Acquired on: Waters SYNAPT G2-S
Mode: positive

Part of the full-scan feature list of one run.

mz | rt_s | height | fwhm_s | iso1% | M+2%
139.955 | 63 | 6.5e2 | 28 | - | -
203.971 | 63 | 6.1e2 | 15 | - | -
186.969 | 63 | 6.0e2 | 28 | - | -
127.956 | 63 | 5.4e2 | 28 | - | -
265.024 | 63 | 5.2e2 | 20 | - | -
153.912 | 63 | 5.1e2 | 20 | - | -
117.960 | 63 | 4.8e2 | 15 | - | -
357.072 | 63 | 4.8e2 | 20 | - | -
124.992 | 63 | 4.7e2 | 52 | - | -
114.948 | 63 | 4.5e2 | 37 | - | -
170.013 | 63 | 4.0e2 | 24 | - | -
144.958 | 63 | 3.3e2 | 48 | - | -
298.569 | 66 | 2.2e3 | 25 | 28 | -
154.025 | 66 | 1.1e3 | 20 | - | -
190.988 | 66 | 1.1e3 | 15 | - | -
193.931 | 66 | 9.3e2 | 35 | - | -
242.562 | 66 | 9.3e2 | 25 | - | -
326.056 | 66 | 9.1e2 | 15 | - | -
243.044 | 66 | 6.8e2 | 24 | - | -
167.962 | 66 | 5.6e2 | 20 | - | -
210.968 | 66 | 4.8e2 | 32 | - | -
140.987 | 66 | 4.2e2 | 35 | - | -
241.014 | 71 | 1.3e3 | 17 | - | -
289.041 | 71 | 1.3e3 | 20 | - | -
240.110 | 71 | 1.3e3 | 17 | - | -
239.982 | 71 | 1.2e3 | 17 | - | -
232.048 | 71 | 9.4e2 | 20 | - | -
300.998 | 71 | 9.0e2 | 13 | - | -
297.989 | 71 | 7.6e2 | 17 | - | -
211.944 | 71 | 6.5e2 | 25 | - | -
155.031 | 71 | 5.4e2 | 13 | - | -
217.988 | 71 | 4.8e2 | 25 | - | -
269.565 | 71 | 3.6e2 | 45 | - | -
334.039 | 71 | 3.1e2 | 24 | - | -
245.062 | 75 | 6.8e2 | 17 | - | -
132.102 | 79 | 2.2e3 | 16 | - | -
145.967 | 79 | 7.2e2 | 24 | - | -
138.971 | 79 | 7.1e2 | 20 | - | -
184.978 | 79 | 6.6e2 | 17 | - | -
166.956 | 79 | 3.1e2 | 33 | - | -
223.069 | 83 | 1.2e3 | 16 | - | -
265.022 | 83 | 3.0e2 | 28 | - | -
154.049 | 88 | 9.0e2 | 15 | - | -
326.049 | 88 | 6.9e2 | 23 | - | -
182.058 | 88 | 4.1e2 | 33 | - | -
193.131 | 88 | 2.7e2 | 45 | - | -
101.964 | 88 | 2.5e2 | 28 | - | -
267.989 | 91 | 2.2e3 | 12 | - | -
153.065 | 91 | 2.1e3 | 20 | - | -
368.005 | 91 | 2.1e3 | 12 | - | -
135.030 | 91 | 1.8e3 | 17 | - | -
353.040 | 91 | 1.8e3 | 15 | - | -
400.030 | 91 | 1.7e3 | 20 | - | -
136.040 | 91 | 1.6e3 | 17 | - | -
236.971 | 91 | 1.5e3 | 15 | - | -
192.981 | 91 | 1.3e3 | 20 | - | -
235.014 | 91 | 1.2e3 | 17 | - | -
221.983 | 91 | 1.2e3 | 15 | - | -
122.024 | 91 | 1.2e3 | 17 | - | -
327.003 | 91 | 1.1e3 | 17 | - | -
193.004 | 91 | 9.7e2 | 15 | - | -
426.047 | 91 | 9.1e2 | 12 | - | -
651.104 | 91 | 8.1e2 | 25 | - | -
411.082 | 91 | 8.1e2 | 20 | - | -
193.974 | 91 | 5.3e2 | 15 | - | -
213.921 | 91 | 4.0e2 | 35 | - | -
106.011 | 91 | 3.7e2 | 17 | - | -
248.000 | 91 | 3.5e2 | 32 | - | -
244.077 | 91 | 2.5e2 | 53 | - | -
237.118 | 95 | 2.2e3 | 15 | - | -
306.081 | 95 | 8.0e2 | 20 | - | -
250.955 | 95 | 4.7e2 | 73 | - | -
251.900 | 95 | 3.6e2 | 28 | - | -
382.057 | 99 | 6.1e2 | 15 | - | -
201.889 | 99 | 2.7e2 | 41 | - | -
205.002 | 99 | 2.4e2 | 36 | - | -
189.007 | 103 | 9.8e2 | 25 | - | -
191.931 | 103 | 4.1e2 | 48 | - | -
133.912 | 103 | 3.6e2 | 45 | - | -
209.928 | 108 | 1.7e3 | 65 | - | -
194.118 | 108 | 1.4e3 | 20 | - | -
269.911 | 108 | 9.6e2 | 28 | - | -
129.139 | 108 | 7.4e2 | 40 | - | -
112.113 | 108 | 5.4e2 | 28 | - | -
203.224 | 108 | 4.6e2 | 28 | - | -
177.902 | 108 | 3.6e2 | 16 | - | -
296.905 | 111 | 3.7e2 | 48 | - | -
237.937 | 111 | 3.7e2 | 36 | - | -
122.071 | 116 | 4.4e2 | 25 | - | -
219.052 | 116 | 3.1e2 | 20 | - | -
302.197 | 119 | 1.8e3 | 12 | - | -
149.072 | 119 | 1.4e3 | 25 | - | -
188.938 | 119 | 5.6e2 | 102 | - | -
330.202 | 123 | 2.3e3 | 24 | - | -
136.931 | 123 | 1.7e3 | 20 | - | -
326.207 | 123 | 1.1e3 | 17 | - | -
133.061 | 123 | 1.1e3 | 37 | - | -
187.108 | 123 | 9.1e2 | 24 | - | -
213.124 | 123 | 8.4e2 | 29 | - | -
211.144 | 123 | 7.4e2 | 20 | - | -
